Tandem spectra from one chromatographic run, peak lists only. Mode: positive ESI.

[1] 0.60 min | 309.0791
70.0658 3
123.0442 5
137.0598 3
154.0081 8
155.0161 2
169.0316 15
215.0699 3
243.0648 2
276.0447 11
291.0682 100

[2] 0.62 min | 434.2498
86.0970 3
129.1025 2
147.1128 2
154.0862 48
172.0968 100
246.1334 6
263.1600 18

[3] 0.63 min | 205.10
118.0653 6
132.0809 4
144.0807 15
146.0600 100
159.0916 9
170.0598 5
188.0705 80

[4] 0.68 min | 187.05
55.9352 9
83.0861 2
88.0221 11
90.9482 5
95.0497 3
105.9352 8
119.9754 2
123.0440 5
123.9453 4
128.9508 6
135.9454 3
136.9531 2
146.9610 3
151.0323 20
153.9556 2
156.0112 100
163.9401 6
169.0429 76
174.0218 46
181.9505 5
187.0534 8

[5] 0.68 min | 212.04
70.0658 3
86.0606 2
99.0682 4
128.0707 8
154.0751 2
166.0974 5
170.0810 10
176.0164 100
194.0270 66
194.0818 3
194.1074 5
212.0375 13

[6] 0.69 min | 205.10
118.0653 6
121.0286 4
132.0809 5
144.0807 15
146.0600 100
159.0916 9
170.0599 5
187.0389 3
187.0752 4
188.0705 77

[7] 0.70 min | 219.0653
79.0548 2
85.0290 16
107.0495 11
121.0649 4
135.0440 100
153.0545 2
177.0544 2
191.0699 4
219.0649 24

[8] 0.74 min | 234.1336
55.0550 3
59.0499 2
70.0658 2
71.0862 3
72.0451 11
81.0705 9
83.0862 6
86.0607 5
90.0555 100
98.0241 11
99.0809 11
104.0711 3
109.0652 21
116.0346 11
117.0912 4
127.0757 3
138.0914 20
156.1019 6
180.1014 4
198.1125 24
216.1231 13
234.1340 3

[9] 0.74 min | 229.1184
69.0706 2
73.0403 2
85.0402 12
86.0970 13
96.0813 4
113.0349 15
113.1077 12
116.0709 7
141.1023 100
169.0972 25
211.1077 42

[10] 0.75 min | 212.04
81.0342 5
99.0684 3
128.0709 2
142.1061 4
154.0761 2
165.0243 19
170.0811 3
176.0165 64
194.0271 100
194.1072 5
212.0376 10

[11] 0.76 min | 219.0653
79.0549 3
85.0291 16
107.0496 14
135.0442 100
161.0232 2
177.0546 3
179.0339 2
191.0701 5
219.0652 23

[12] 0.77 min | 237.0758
70.0659 3
85.0291 16
86.0971 2
107.0496 9
111.0444 3
127.0391 2
135.0442 100
139.0391 4
153.0543 3
177.0548 2
191.0700 6
219.0652 41

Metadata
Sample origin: Penicillium sp.
MS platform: Q-Exactive Plus
Study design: Penicillium sp. was grown on potato dextrose broth that had been depleted by solid-phase extraction, over successive generations. The design probes how depleted medium affects metabolite production.
Preparation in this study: Q-Exactive Plus, data-dependent MS2, positive mode.
This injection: method: Q-Exactive Plus, ddMS2, positive mode; medium: potato dextrose broth, SPE-depleted
Study: Penicillium sp SPE DepletedMedia
Accession: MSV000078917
